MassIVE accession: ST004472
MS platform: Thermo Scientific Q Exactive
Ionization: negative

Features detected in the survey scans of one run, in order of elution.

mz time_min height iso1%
195.905 1.02 8.5e5 -
201.025 1.02 7.1e5 -
85.999 1.02 6.1e5 -
169.834 1.02 5.7e5 -
98.949 1.02 5.5e5 -
178.972 1.02 5.4e5 -
167.836 1.02 5.0e5 -
174.947 1.02 4.7e5 -
111.009 1.02 4.7e5 -
132.900 1.02 4.5e5 -
272.883 1.02 4.4e5 -
115.003 1.02 4.2e5 -
117.929 1.02 4.1e5 -
88.988 1.02 3.5e5 -
105.989 1.02 3.4e5 -
127.897 1.02 3.2e5 -
103.004 1.02 3.1e5 -
129.019 1.02 3.0e5 -
171.831 1.02 2.9e5 -
145.098 1.02 2.4e5 -
147.030 1.02 1.2e5 -
159.965 1.02 1.1e5 -
197.808 1.03 5.9e5 -
195.811 1.03 4.8e5 -
255.822 1.03 3.1e5 -
257.819 1.03 3.1e5 -
155.874 1.03 2.8e5 -
199.805 1.03 2.7e5 -
158.846 1.03 1.5e5 -
187.861 1.04 5.7e5 -
189.858 1.04 3.5e5 -
159.878 1.06 3.8e5 -
161.875 1.06 2.3e5 -
239.059 1.06 1.8e5 -
141.868 1.06 1.4e5 -
165.041 1.07 1.2e5 -
99.926 1.12 1.8e5 -
300.968 1.12 1.6e5 -
276.978 1.12 1.3e5 -
222.990 1.12 1.1e5 -
241.001 1.12 1.1e5 -
96.969 1.14 7.8e5 -
105.989 1.14 1.2e5 -
123.902 1.17 8.9e5 -
114.936 1.17 7.9e5 -
134.894 1.17 4.1e5 -
116.934 1.17 3.6e5 -
136.891 1.17 1.4e5 -
99.926 1.17 1.3e5 -
356.171 1.19 2.4e5 19
124.984 1.21 5.8e5 -
339.927 1.21 1.6e5 -
146.966 1.21 8.0e5 -
103.015 1.21 2.8e5 -
183.037 1.21 2.0e5 -
85.004 1.21 1.6e5 -
303.997 1.21 1.2e5 -
95.952 1.32 4.7e5 -
112.955 1.32 2.5e5 -
118.918 1.40 1.3e5 -
208.934 1.52 3.7e5 -
210.931 1.66 1.6e5 -
235.953 1.75 3.0e5 -
196.994 1.78 1.6e5 -
250.981 1.78 1.2e5 -
172.958 1.81 1.8e5 -
300.939 1.93 1.3e5 -
273.127 1.94 4.5e5 27
98.949 1.95 5.4e5 -
100.946 1.95 1.8e5 -
489.277 1.96 6.2e5 30
259.111 1.96 2.5e5 21
500.102 1.96 1.9e5 28
498.930 1.96 1.4e5 -
305.049 1.98 7.3e5 -
217.976 1.98 5.6e5 -
321.044 1.98 4.5e5 15
308.137 1.98 3.7e5 35
295.130 1.98 2.5e5 32
302.138 1.98 1.1e5 31
220.968 1.99 1.5e5 -
465.304 2.00 3.2e5 30
288.122 2.00 2.9e5 31
306.052 2.00 1.2e5 -
287.114 2.00 1.2e5 31
435.957 2.00 1.1e5 -
295.111 2.00 2.3e5 -
215.997 2.00 1.3e5 -
289.130 2.01 3.2e5 33
315.127 2.01 1.9e5 -
307.111 2.01 1.1e5 -
281.626 2.01 1.1e5 -
309.174 2.02 2.6e5 -
353.200 2.02 1.1e5 -
481.299 2.04 2.1e5 31
316.134 2.04 3.1e5 -
281.059 2.04 3.0e5 28
239.997 2.04 2.2e5 -
308.001 2.04 1.2e5 -
301.130 2.05 2.2e5 32
303.127 2.06 1.6e5 -
250.145 2.06 3.3e5 16
309.127 2.06 1.8e5 38
267.109 2.06 1.2e5 -
483.169 2.07 5.6e5 27
249.149 2.07 1.6e5 -
316.636 2.07 1.1e5 -
296.119 2.07 4.5e5 31
308.119 2.07 3.3e5 34
201.023 2.08 1.8e5 -
485.282 2.09 7.7e5 32
315.137 2.09 3.8e5 -
283.110 2.09 1.7e5 15
653.301 2.09 1.7e5 37
547.282 2.09 1.4e5 34
297.127 2.10 3.2e5 -
323.124 2.10 1.2e5 36
300.637 2.11 7.9e5 35
537.325 2.11 1.2e5 31
339.044 2.11 1.2e5 -
839.486 2.12 3.0e5 52
841.501 2.12 2.7e5 52
497.294 2.12 1.5e5 33
291.614 2.12 6.3e5 35
321.174 2.12 3.0e5 -
285.614 2.13 5.2e5 -
297.243 2.13 1.8e5 22
315.196 2.13 1.3e5 25
247.083 2.13 1.1e5 -
324.132 2.13 1.7e5 -
268.997 2.14 2.2e5 -
105.920 2.14 1.3e5 -
223.134 2.15 4.1e5 15
286.116 2.15 1.8e5 -
280.612 2.15 3.6e5 38
269.212 2.15 2.0e5 20
290.083 2.15 1.5e5 30
224.997 2.16 2.4e5 -
183.175 2.16 1.3e5 -
257.176 2.16 2.5e5 16
373.180 2.16 1.5e5 32
434.238 2.16 1.2e5 41
229.181 2.17 1.1e5 -
432.221 2.18 9.1e5 28
278.606 2.18 8.7e5 28
495.278 2.18 1.8e5 -
118.904 2.18 1.4e5 -
116.907 2.18 1.4e5 -
293.612 2.18 1.1e5 -
303.109 2.18 3.0e5 33
551.268 2.18 1.2e5 32
497.167 2.19 2.5e5 27
307.627 2.19 1.8e5 36
209.118 2.19 1.5e5 -
451.273 2.19 1.4e5 28
281.619 2.19 1.2e5 -
239.129 2.22 2.0e5 14
354.174 2.22 1.2e5 -
241.072 2.22 1.5e5 -
513.288 2.23 1.4e5 -
269.131 2.24 1.2e5 -
221.083 2.26 1.2e5 -
450.301 2.27 1.7e5 27
474.301 2.27 1.1e5 -
431.336 2.27 1.5e5 -
313.239 2.27 1.1e5 -
271.228 2.28 2.3e5 21
181.087 2.29 1.9e5 -
428.317 2.29 1.6e5 -
76.970 2.29 1.1e5 -
430.332 2.29 4.1e5 -
426.301 2.29 3.4e5 32
516.307 2.29 3.2e5 -
137.024 2.29 1.4e5 -
308.635 2.30 2.8e5 -
297.629 2.30 1.1e5 -
459.344 2.30 1.1e5 -
396.348 2.30 9.6e5 -
394.332 2.30 2.4e5 35
440.316 2.30 2.1e5 40
515.304 2.31 8.9e5 -
126.905 2.31 7.2e5 -
402.301 2.31 3.8e5 40
277.145 2.31 1.8e5 -
416.317 2.31 3.3e5 33
328.049 2.31 3.2e5 -
339.216 2.31 2.7e5 31
232.024 2.31 1.3e5 -
769.502 2.32 1.0e6 50
255.212 2.32 3.9e5 22
382.332 2.32 3.5e5 27
397.351 2.32 2.9e5 -
80.965 2.32 1.9e5 -
424.223 2.32 1.2e5 -
453.231 2.32 1.2e5 -
194.057 2.32 1.1e5 -
195.139 2.32 1.1e5 -
94.980 2.32 7.6e5 -
392.317 2.32 5.0e5 29
348.141 2.32 2.1e5 33
